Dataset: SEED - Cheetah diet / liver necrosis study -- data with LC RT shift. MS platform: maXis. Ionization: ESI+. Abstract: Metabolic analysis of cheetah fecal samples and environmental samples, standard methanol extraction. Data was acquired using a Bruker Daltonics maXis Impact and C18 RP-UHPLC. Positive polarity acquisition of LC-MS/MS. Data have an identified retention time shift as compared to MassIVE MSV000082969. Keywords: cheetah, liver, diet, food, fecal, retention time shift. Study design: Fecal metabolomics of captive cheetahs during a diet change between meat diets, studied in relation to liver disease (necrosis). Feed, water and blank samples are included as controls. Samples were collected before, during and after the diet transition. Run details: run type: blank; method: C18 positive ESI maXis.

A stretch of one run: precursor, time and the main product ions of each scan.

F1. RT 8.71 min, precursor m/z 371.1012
m/z (Th)	73.047	77.006	91.057	95.016	99.063	113.077	117.071	149.046	151.024	167.055	209.079	266.999	267.995	268.982	281.051	283.035	285.010	286.007	287.006	295.280	299.060	300.062	313.291	331.301	332.307	356.075	368.425	369.432
rel. int.	32	11	8	9	18	13	15	12	7	14	9	48	14	24	20	11	100	23	16	13	32	18	10	22	8	7	40	12

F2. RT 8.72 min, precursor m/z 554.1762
m/z (Th)	73.048	91.058	149.045	207.033	223.064	224.064	225.043	226.045	227.039	267.000	267.999	281.050	282.049	285.011	286.009	297.081	299.063	300.064	301.059	303.020	355.070	356.069	357.066	371.100	372.097	550.629	551.632	552.638
rel. int.	19	10	10	18	93	23	56	11	7	25	12	38	10	63	16	6	62	22	14	7	100	33	20	21	8	24	82	19

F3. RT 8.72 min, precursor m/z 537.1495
m/z (Th)	73.046	147.066	149.047	167.058	207.030	221.149	223.063	224.064	225.043	256.260	266.999	268.000	268.989	281.051	282.281	285.008	286.012	287.001	299.063	300.063	301.058	303.019	355.069	356.070	357.064	368.283	371.102	535.392
rel. int.	11	7	14	9	19	6	66	17	44	8	34	12	6	20	12	79	14	9	52	14	15	11	100	41	13	9	17	6

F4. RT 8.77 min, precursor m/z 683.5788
m/z (Th)	121.014	123.041	137.008	153.003	155.020	171.014	172.016	209.079	350.276	353.285	354.287	355.282	359.283	359.782	360.283	368.286	368.790	369.287	373.295	374.299	391.307	392.307	393.307	407.303	625.570	643.586	644.588	645.592
rel. int.	19	3	32	21	12	28	4	3	4	100	28	6	3	4	5	9	2	3	8	4	44	13	4	2	5	35	16	3

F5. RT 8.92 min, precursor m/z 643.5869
m/z (Th)	121.014	122.015	123.011	123.042	137.009	138.009	152.977	153.004	154.003	155.020	156.020	171.015	197.077	283.267	373.294	375.293	391.305	392.307	393.307	461.294	475.195	521.325	522.333	581.341	582.352	625.578	641.362	643.587
rel. int.	67	10	7	9	76	14	6	65	6	21	7	88	7	8	17	6	100	26	10	9	9	17	7	14	6	8	46	51

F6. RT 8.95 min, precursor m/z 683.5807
m/z (Th)	121.014	122.017	137.008	138.006	139.030	153.003	154.003	155.019	156.020	171.014	172.012	173.009	350.776	353.284	354.289	355.284	359.280	368.284	373.298	389.285	391.307	392.307	393.305	407.303	625.573	643.587	644.591	645.584
rel. int.	14	2	21	1	2	19	4	4	2	22	4	3	2	100	29	5	4	4	3	3	30	5	2	2	5	23	13	3

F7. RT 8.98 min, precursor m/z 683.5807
m/z (Th)	121.014	123.041	137.008	138.010	139.024	153.004	155.021	171.014	197.082	209.080	251.125	309.171	353.284	354.287	355.285	368.290	368.786	373.291	374.300	389.292	391.307	392.306	393.317	407.297	625.583	643.587	644.590	645.589
rel. int.	12	2	14	1	1	11	4	10	1	1	2	1	100	18	6	2	2	4	2	2	28	7	2	2	2	19	9	2

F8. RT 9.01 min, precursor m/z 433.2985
m/z (Th)	164.985	165.985	179.001	180.001	180.981	182.987	194.996	195.994	197.012	197.973	198.995	210.989	211.990	213.006	214.007	214.987	215.985	216.986	229.001	230.002	231.007	232.997	247.013	249.079	267.090	281.110	283.088	433.295
rel. int.	47	11	100	18	31	7	60	13	71	7	28	24	6	56	8	47	17	11	71	17	8	11	12	11	22	7	7	11

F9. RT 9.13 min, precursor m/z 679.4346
m/z (Th)	137.005	171.019	181.082	189.110	195.098	197.083	209.083	221.144	271.118	283.117	329.157	353.285	354.290	359.281	360.286	373.300	391.305	423.194	677.294	677.420	677.478	677.527	679.439
rel. int.	3	3	4	2	2	2	2	3	3	2	3	100	13	4	3	2	2	4	2	2	4	2	13

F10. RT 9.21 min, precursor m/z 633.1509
m/z (Th)	123.041	149.044	223.065	224.067	225.060	226.048	255.123	263.127	267.996	281.053	285.009	286.009	287.003	299.062	301.060	311.149	355.074	356.071	357.069	358.065	359.070	361.028	371.102	373.085	431.092	631.329	631.459	633.149
rel. int.	3	2	5	2	2	2	2	2	2	3	3	2	4	3	4	2	5	3	5	2	2	2	2	2	3	2	2	100

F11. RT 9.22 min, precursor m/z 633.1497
m/z (Th)	73.048	123.043	209.023	223.066	224.063	225.060	226.045	227.038	268.992	282.053	283.052	285.009	286.012	287.008	299.062	300.064	301.060	343.016	355.070	356.071	357.067	358.069	359.031	359.068	361.019	373.096	374.100	633.150
rel. int.	1	1	1	2	2	2	1	1	1	1	1	2	1	2	2	1	2	1	3	3	8	2	1	2	1	1	1	100

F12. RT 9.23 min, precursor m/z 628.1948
m/z (Th)	73.046	149.045	167.055	207.031	223.063	224.062	225.044	226.046	266.999	281.051	282.052	285.010	286.011	287.007	297.080	299.062	300.063	301.060	341.018	355.070	356.070	357.070	359.029	360.028	371.101	372.102	373.084	429.088
rel. int.	7	7	6	8	43	12	19	4	13	18	4	37	10	5	6	43	13	8	8	100	30	21	18	7	17	8	5	7
